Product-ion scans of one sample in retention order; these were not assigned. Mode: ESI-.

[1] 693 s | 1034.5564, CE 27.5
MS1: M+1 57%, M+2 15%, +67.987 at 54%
over 70%: 112.987. 10 to 30%: 91.975. up to 10%: 857.999	841.527	646.836	459.782	348.745	272.230	180.974	180.077.

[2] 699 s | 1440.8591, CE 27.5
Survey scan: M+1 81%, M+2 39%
over 70%: 1440.848	306.081. 10 to 30%: 1191.457	805.282	701.517	158.047.

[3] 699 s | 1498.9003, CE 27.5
over 70%: 1498.906	306.083. 10 to 30%: 928.069	249.833	223.004	187.084	174.994	158.048.

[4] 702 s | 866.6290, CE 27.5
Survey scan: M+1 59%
over 70%: 331.264. 10 to 30%: 492.345	91.975. up to 10%: 806.610	331.233	287.273	169.188.

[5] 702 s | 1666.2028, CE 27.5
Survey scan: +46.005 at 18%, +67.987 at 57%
over 70%: 283.264	279.233. 30 to 70%: 770.575	329.248. 10 to 30%: 1608.325	1073.847	1062.104	878.418	820.603	665.468	643.277	508.342	384.688	361.485.

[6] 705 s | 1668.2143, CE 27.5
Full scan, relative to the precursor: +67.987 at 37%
over 70%: 305.249. 30 to 70%: 283.265. 10 to 30%: 796.584. up to 10%: 1113.899	1052.354	846.730	696.490	508.341	333.650	280.240	279.233	272.038	177.763	151.865.

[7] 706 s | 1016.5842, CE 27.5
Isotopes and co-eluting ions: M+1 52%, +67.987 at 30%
over 70%: 112.987. 10 to 30%: 91.973. up to 10%: 324.194	214.253	193.892	160.957	116.966.

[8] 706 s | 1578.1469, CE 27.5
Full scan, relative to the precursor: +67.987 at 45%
over 70%: 279.233. 30 to 70%: 283.265. 10 to 30%: 1178.343	739.342	704.581. up to 10%: 305.511	275.529	263.652	171.920	164.290	158.504.

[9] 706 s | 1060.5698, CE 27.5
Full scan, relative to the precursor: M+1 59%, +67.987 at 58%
over 70%: 112.987. 30 to 70%: 91.977. 10 to 30%: 1030.613	332.003	285.058	219.792	203.225	164.102	135.165	112.994	109.868. up to 10%: 150.165.

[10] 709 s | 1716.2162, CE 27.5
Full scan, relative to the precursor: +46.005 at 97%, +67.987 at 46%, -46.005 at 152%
over 70%: 329.248. 30 to 70%: 283.264. 10 to 30%: 1689.389	1560.960	972.795	966.984	923.974	828.501	820.592	798.541	341.040	233.137	170.804	129.339.

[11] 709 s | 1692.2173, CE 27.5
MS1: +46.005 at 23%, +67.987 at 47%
over 70%: 329.249	305.249. 30 to 70%: 283.264. 10 to 30%: 821.595	820.587	797.592	796.592	508.342	330.253	306.253	285.258	284.267. up to 10%: 506.953	360.486.

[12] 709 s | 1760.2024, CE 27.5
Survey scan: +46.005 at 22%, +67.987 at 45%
over 70%: 1257.204	1166.547	586.908	329.247	305.247	283.265. 30 to 70%: 587.354	574.423	348.154	343.053	255.912	201.821	180.375	126.018.

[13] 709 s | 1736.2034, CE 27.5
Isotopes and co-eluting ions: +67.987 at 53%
over 70%: 305.248. 30 to 70%: 1408.308	1175.194	1118.001	465.174	423.689	352.452	329.219	283.262	235.052	169.164	146.986. 10 to 30%: 123.928.

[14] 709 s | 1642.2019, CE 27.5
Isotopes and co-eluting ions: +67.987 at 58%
over 70%: 305.249	279.233. 30 to 70%: 1482.460	891.611	720.566	306.252	283.264. 10 to 30%: 431.351	422.804	320.849	284.269	168.212	143.954.

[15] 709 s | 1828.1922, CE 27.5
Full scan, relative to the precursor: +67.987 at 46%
over 70%: 1534.427	665.307	325.114. 30 to 70%: 227.557	206.388	135.485.

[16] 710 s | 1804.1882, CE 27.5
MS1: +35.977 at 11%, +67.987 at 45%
over 70%: 1606.570	1468.688	1256.276	773.668	706.521	484.879	435.870. 30 to 70%: 206.219	192.792	158.712	138.377	133.399.

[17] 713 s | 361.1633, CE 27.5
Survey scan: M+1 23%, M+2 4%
over 70%: 236.106. 30 to 70%: 221.155	91.975. 10 to 30%: 293.174. up to 10%: 282.158	274.027	77.879.

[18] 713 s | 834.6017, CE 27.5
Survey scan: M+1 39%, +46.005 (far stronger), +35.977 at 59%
over 70%: 327.234	91.973. 30 to 70%: 771.514	755.426	316.388	290.836	106.906. 10 to 30%: 121.963	84.927.

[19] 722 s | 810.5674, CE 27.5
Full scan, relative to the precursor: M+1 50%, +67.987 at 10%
over 70%: 303.233. 10 to 30%: 524.336	259.243	91.974. up to 10%: 492.312	405.282	285.889	91.979	64.081.

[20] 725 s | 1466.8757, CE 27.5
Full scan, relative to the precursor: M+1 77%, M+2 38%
over 70%: 1466.866	306.084. 30 to 70%: 1439.248	626.678	622.735	340.227.

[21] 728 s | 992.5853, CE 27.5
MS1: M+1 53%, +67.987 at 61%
over 70%: 112.987. 10 to 30%: 91.974. up to 10%: 927.938	621.194	332.022	316.195	98.968.

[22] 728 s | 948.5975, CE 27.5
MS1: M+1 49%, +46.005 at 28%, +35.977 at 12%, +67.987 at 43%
over 70%: 112.987	91.974. 10 to 30%: 736.603	592.592	493.137	85.086.

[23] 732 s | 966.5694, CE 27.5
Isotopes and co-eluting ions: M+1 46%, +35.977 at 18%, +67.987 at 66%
over 70%: 112.987	91.975. 10 to 30%: 940.344	782.766	773.281	733.298	420.122	373.032	112.041	94.104.

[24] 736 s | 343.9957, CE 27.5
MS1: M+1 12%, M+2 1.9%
over 70%: 300.006	91.973. 30 to 70%: 343.995	256.015. 10 to 30%: 184.893.

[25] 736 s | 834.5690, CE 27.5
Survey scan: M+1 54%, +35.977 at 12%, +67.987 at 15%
over 70%: 329.248. 30 to 70%: 91.978	91.973. 10 to 30%: 327.232	285.260	142.056	107.023	97.068	83.015	64.977.

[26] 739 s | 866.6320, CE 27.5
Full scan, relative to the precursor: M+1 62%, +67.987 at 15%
over 70%: 303.233. 30 to 70%: 91.978. 10 to 30%: 357.282	277.760	91.971	87.043.

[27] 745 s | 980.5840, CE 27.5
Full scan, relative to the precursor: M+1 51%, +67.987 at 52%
over 70%: 112.987. 30 to 70%: 91.973. 10 to 30%: 826.819	591.973.

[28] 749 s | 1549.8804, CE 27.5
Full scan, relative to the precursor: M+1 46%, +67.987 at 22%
over 70%: 1481.894	306.084. 30 to 70%: 328.065. 10 to 30%: 1482.899	1480.885	1174.804	971.733	307.088	303.234	158.047. up to 10%: 1317.274	954.102	623.492	262.098.

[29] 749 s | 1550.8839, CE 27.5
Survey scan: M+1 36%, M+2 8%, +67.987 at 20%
over 70%: 1482.906. 30 to 70%: 306.084	303.234. 10 to 30%: 1481.887	1061.391	406.444	405.311	377.844	328.065	307.090	304.239	217.358	184.365	158.047.

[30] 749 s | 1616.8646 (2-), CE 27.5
over 70%: 1480.891. 30 to 70%: 306.084. 10 to 30%: 2167.785	1173.799	1015.780	328.064.

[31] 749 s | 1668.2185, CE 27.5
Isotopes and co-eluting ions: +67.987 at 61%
over 70%: 305.248. 30 to 70%: 283.265. 10 to 30%: 532.743	380.057	346.102	306.251	293.016	265.793	254.167	251.116. up to 10%: 178.012	123.265.

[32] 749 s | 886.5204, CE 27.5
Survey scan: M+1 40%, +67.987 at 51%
over 70%: 303.233. 10 to 30%: 750.540	91.977. up to 10%: 866.692	757.986	574.326	464.315	246.222	183.143	129.009	72.987.

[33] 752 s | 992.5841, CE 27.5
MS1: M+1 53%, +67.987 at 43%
over 70%: 112.987. 30 to 70%: 91.976. up to 10%: 778.732	754.201	540.620	206.138	205.769	145.923	69.101.

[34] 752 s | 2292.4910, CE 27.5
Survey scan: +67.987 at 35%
over 70%: 1480.896. 30 to 70%: 1481.871	306.083. 10 to 30%: 1977.931	1173.802	970.724	914.113	833.844	749.122	348.093. up to 10%: 331.803	320.985	285.754	164.551.

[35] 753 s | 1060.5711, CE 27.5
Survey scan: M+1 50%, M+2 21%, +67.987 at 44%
over 70%: 112.987. 10 to 30%: 91.977. up to 10%: 246.956	195.986	180.974.

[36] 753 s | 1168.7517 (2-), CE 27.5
over 70%: 1147.541	796.597	604.460	357.174	288.343	238.253. 30 to 70%: 169.209.

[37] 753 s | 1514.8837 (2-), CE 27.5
over 70%: 1480.889. 30 to 70%: 1481.892. 10 to 30%: 1676.356	1174.811	688.382	328.065	306.083. up to 10%: 500.485	453.064	369.353	269.895	253.531.

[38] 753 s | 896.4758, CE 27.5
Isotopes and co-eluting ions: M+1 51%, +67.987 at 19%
over 70%: 91.978. 30 to 70%: 505.765	331.264	91.971. 10 to 30%: 263.086	116.009.

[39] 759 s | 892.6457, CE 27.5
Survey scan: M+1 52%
over 70%: 303.233. 10 to 30%: 614.867	546.398	518.169	410.429	158.041	140.919	129.980	120.156	91.975. up to 10%: 62.989.

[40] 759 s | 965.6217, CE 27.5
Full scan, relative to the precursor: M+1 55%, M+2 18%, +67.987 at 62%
over 70%: 112.987. 30 to 70%: 91.976. 10 to 30%: 914.574	769.620	435.753	180.056	100.000.

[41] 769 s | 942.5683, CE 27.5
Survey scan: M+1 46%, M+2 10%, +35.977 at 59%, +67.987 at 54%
over 70%: 112.987. 30 to 70%: 91.978. 10 to 30%: 924.832	200.816	120.047.

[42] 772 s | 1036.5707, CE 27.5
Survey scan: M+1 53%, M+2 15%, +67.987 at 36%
over 70%: 112.987. 30 to 70%: 91.974. up to 10%: 712.575	509.242	180.974	165.907	87.926	82.952	73.982.

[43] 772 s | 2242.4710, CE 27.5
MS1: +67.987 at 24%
over 70%: 1454.872. 30 to 70%: 1455.877	306.084. 10 to 30%: 1784.024	1730.925	1147.781	951.095	870.262	358.214	255.235	248.253. up to 10%: 187.400	155.349.

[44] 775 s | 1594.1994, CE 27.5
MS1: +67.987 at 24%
over 70%: 283.264	281.248. 30 to 70%: 797.197	772.582	284.270	282.254	255.233. 10 to 30%: 621.887	432.828	329.845	256.237	167.590	155.996	130.313.

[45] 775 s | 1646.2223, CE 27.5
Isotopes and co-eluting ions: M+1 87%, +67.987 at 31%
over 70%: 281.248. 30 to 70%: 797.648	796.644	795.634. 10 to 30%: 1285.271	798.645	772.584	753.079	309.281	283.264	282.251	168.044. up to 10%: 146.274	119.605.

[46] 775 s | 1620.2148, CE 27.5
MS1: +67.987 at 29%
over 70%: 281.249. 30 to 70%: 283.264. 10 to 30%: 773.590	772.588	282.252. up to 10%: 509.344	508.342	284.267.

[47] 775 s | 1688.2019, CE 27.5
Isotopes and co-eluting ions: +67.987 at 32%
over 70%: 281.250. 30 to 70%: 772.585	283.265. 10 to 30%: 594.453	358.419	262.953. up to 10%: 242.756	130.130	128.858	124.496	121.842.

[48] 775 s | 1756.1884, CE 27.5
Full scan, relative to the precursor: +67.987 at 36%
over 70%: 772.588. 30 to 70%: 1413.597	1227.094	1106.036	949.543	833.414	685.956	432.576	293.885	281.249	260.040	235.732	190.161	182.978.

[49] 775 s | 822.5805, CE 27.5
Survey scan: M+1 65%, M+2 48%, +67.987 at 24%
over 70%: 281.248. 10 to 30%: 283.264	91.976. up to 10%: 772.581	331.264	224.070	168.044.

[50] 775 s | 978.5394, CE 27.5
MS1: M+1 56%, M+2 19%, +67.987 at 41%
over 70%: 146.940	91.973. 30 to 70%: 102.950	91.979. 10 to 30%: 882.651	777.642	768.712	190.929	165.796	84.885.

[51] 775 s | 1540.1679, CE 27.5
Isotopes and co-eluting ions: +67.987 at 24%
over 70%: 303.232. 10 to 30%: 1227.228	1110.172	963.671	752.554	306.627. up to 10%: 229.738	219.243	214.416	175.650.

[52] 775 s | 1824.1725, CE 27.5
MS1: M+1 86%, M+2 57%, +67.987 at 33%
over 70%: 1749.712	496.655	363.372. 30 to 70%: 224.094	207.193	192.706	180.973	131.379	128.602.

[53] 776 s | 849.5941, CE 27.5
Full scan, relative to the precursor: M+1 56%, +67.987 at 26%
over 70%: 61.988. 10 to 30%: 281.249	91.973. up to 10%: 834.424	769.281	662.321	526.350	486.495	473.316	399.145	192.189	91.045.

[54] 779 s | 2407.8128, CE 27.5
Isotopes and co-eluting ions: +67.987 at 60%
over 70%: 281.249. 30 to 70%: 772.586. 10 to 30%: 283.265. up to 10%: 2261.221	1881.818	867.690	773.596	511.364	509.047	508.342	343.915	283.240	282.253	180.702.

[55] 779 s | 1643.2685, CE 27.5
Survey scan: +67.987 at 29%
over 70%: 795.639. 10 to 30%: 281.249. up to 10%: 772.589	283.265	168.044.

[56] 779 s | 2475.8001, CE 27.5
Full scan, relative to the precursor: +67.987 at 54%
over 70%: 772.591	281.248. 30 to 70%: 2049.817	1164.397	1101.039	795.918	620.243. 10 to 30%: 568.962	457.042	333.449	299.720	283.264	193.570	179.636.

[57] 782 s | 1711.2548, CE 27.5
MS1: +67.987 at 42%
over 70%: 795.636. 10 to 30%: 1090.649	879.480	733.630	381.882	337.464	329.115	328.164	299.205	205.047.

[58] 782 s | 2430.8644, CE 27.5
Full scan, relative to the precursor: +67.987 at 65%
over 70%: 795.640. 10 to 30%: 796.644	281.249. up to 10%: 484.654	352.642	326.615	281.473	212.897	188.891	168.044.

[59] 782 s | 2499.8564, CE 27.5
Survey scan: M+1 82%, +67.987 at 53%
over 70%: 795.638. 10 to 30%: 1783.168	713.031	471.621	398.835	281.246	265.283	175.254	172.254.

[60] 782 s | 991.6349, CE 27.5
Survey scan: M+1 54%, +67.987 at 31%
over 70%: 112.987. 30 to 70%: 91.977. 10 to 30%: 850.916	795.640	779.639	477.222	162.813. up to 10%: 155.845	91.972	89.895	77.031.

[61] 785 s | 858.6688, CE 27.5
over 70%: 281.249. 30 to 70%: 798.649	309.280. 10 to 30%: 307.265	168.044. up to 10%: 534.360	452.462	335.295	311.295	283.267	279.233	224.068	91.974	78.960.

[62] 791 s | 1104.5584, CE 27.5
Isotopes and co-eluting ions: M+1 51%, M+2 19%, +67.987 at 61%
over 70%: 112.987. 30 to 70%: 91.975. 10 to 30%: 248.961	180.974. up to 10%: 942.719	435.072	90.071.

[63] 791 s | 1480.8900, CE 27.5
over 70%: 306.083. 30 to 70%: 1480.882	1173.789. 10 to 30%: 567.617	458.764	158.047	110.995.

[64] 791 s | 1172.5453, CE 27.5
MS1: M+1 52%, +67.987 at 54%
over 70%: 112.987. 10 to 30%: 248.961	180.974	91.978	91.973. up to 10%: 444.722	439.487	390.754	369.966	204.007	109.071.

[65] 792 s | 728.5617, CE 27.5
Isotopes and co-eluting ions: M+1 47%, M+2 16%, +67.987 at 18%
over 70%: 279.233. up to 10%: 728.557	466.331	192.941	162.044	150.919	112.114	91.978	91.972.

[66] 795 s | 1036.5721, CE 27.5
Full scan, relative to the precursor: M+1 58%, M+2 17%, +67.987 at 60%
over 70%: 112.987. 10 to 30%: 91.976. up to 10%: 993.377	854.156	465.958	292.858	180.974	175.102	124.889	72.945.

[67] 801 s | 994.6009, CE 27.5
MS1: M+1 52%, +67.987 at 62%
over 70%: 112.987. 10 to 30%: 91.977. up to 10%: 579.614	380.453	147.042.

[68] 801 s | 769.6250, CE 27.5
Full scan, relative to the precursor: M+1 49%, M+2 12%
over 70%: 769.624	168.044. 30 to 70%: 91.975. 10 to 30%: 78.960. up to 10%: 554.914	551.830	527.590	471.900	456.231	443.754	415.836	246.740	65.059	57.997.

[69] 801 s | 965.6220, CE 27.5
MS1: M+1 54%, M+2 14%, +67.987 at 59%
over 70%: 112.987. 30 to 70%: 91.974. 10 to 30%: 769.628	563.775	510.662. up to 10%: 464.273	349.087.

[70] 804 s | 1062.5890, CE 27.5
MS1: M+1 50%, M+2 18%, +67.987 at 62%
over 70%: 112.987. 10 to 30%: 91.979	91.973. up to 10%: 692.495	618.882.

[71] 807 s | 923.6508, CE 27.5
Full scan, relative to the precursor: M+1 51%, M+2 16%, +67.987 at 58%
over 70%: 112.987. 30 to 70%: 91.978	91.972. 10 to 30%: 470.289	307.300	118.837	87.014.

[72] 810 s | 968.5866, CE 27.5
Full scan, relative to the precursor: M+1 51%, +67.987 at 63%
over 70%: 112.987. 30 to 70%: 91.975. up to 10%: 595.536	525.455	454.495	342.045	159.881	104.985	93.008	86.050.

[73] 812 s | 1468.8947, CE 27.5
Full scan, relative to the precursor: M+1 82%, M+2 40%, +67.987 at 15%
over 70%: 1468.896	306.083. 30 to 70%: 1161.780. 10 to 30%: 1428.277	606.700	301.047	215.094	211.219	150.028	143.036.

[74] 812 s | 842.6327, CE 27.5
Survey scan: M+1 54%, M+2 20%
over 70%: 305.249	91.976. 30 to 70%: 333.280. 10 to 30%: 770.756	577.752	569.918	358.788	318.276	294.276	217.133	76.038	65.928.

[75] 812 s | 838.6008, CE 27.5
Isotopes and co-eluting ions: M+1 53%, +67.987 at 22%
over 70%: 331.264. 10 to 30%: 744.766	91.978	91.971. up to 10%: 82.991	75.104.

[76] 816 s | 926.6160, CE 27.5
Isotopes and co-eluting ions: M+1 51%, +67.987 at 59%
over 70%: 112.987. 30 to 70%: 91.975. up to 10%: 412.266	153.024	109.114.

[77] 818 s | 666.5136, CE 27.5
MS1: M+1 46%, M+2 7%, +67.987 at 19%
over 70%: 241.218. 30 to 70%: 288.292	152.997	91.975. 10 to 30%: 395.221	377.212	78.960. up to 10%: 354.355	321.677	173.022	159.835.

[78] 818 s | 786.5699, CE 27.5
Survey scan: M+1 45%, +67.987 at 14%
over 70%: 281.249. 10 to 30%: 388.846	91.979	91.973. up to 10%: 352.760	78.037.

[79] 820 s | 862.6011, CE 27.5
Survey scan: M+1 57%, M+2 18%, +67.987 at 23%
over 70%: 303.233	91.974. 30 to 70%: 327.233	283.243. 10 to 30%: 702.412	570.136	546.563	229.198.

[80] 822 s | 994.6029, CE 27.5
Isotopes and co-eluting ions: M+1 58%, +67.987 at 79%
over 70%: 112.987. 10 to 30%: 91.975. up to 10%: 389.889	281.234	247.043	245.178.

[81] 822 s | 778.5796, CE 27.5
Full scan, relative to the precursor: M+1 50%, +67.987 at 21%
over 70%: 329.248. 30 to 70%: 91.975. 10 to 30%: 466.333	292.059	285.259	218.824	212.885	114.999.

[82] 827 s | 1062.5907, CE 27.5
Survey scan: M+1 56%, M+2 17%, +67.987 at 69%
over 70%: 112.987. 10 to 30%: 91.975. up to 10%: 257.732	180.975.

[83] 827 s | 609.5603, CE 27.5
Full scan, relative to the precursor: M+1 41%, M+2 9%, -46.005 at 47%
over 70%: 91.973. 30 to 70%: 276.536	204.352	136.727	78.072	70.990	62.756	59.521	51.448	51.359.

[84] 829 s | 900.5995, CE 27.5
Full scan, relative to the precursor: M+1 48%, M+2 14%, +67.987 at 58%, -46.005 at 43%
over 70%: 112.987. 30 to 70%: 91.972. 10 to 30%: 281.902	91.978	90.081	80.985.

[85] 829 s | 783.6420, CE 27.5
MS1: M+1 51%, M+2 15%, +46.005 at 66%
over 70%: 783.640	168.044. 30 to 70%: 91.977	78.960. 10 to 30%: 626.622	319.707	302.749.

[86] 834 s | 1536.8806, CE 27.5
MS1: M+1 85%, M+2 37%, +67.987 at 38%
over 70%: 1468.887	306.084. 30 to 70%: 328.066. 10 to 30%: 1161.795	958.723	158.047. up to 10%: 844.355	796.668	746.303	660.584	293.998	132.859	130.742	113.333.

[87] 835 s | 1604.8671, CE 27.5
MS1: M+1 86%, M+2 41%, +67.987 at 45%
over 70%: 1468.891. 30 to 70%: 1161.795	306.083. 10 to 30%: 1520.561	1146.880	689.795	510.796	378.578	335.113	328.065	316.921	247.420	146.706	133.144.

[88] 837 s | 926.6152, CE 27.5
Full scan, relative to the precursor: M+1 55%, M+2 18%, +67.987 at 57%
over 70%: 112.987. 10 to 30%: 723.352	489.159	372.039	232.178	91.979	91.972.

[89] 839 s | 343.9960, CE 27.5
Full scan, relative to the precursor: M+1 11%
over 70%: 343.997. 30 to 70%: 300.005	256.018	120.126	114.905	103.921	91.977.

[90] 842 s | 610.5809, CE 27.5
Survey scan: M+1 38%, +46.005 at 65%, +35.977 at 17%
over 70%: 366.339	354.338	91.975. 30 to 70%: 610.572	574.556	311.293	267.233. 10 to 30%: 310.311	129.871	91.970.

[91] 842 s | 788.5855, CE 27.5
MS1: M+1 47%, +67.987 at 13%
over 70%: 281.249. 10 to 30%: 91.974. up to 10%: 383.414	66.981.

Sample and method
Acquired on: Thermo Q Exactive Orbitrap
Run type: pooled QC
This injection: material: Blood (plasma); chromatography: Reversed phase; Thermo Acclaim C30 (150 x 2.1mm,3um)
Title: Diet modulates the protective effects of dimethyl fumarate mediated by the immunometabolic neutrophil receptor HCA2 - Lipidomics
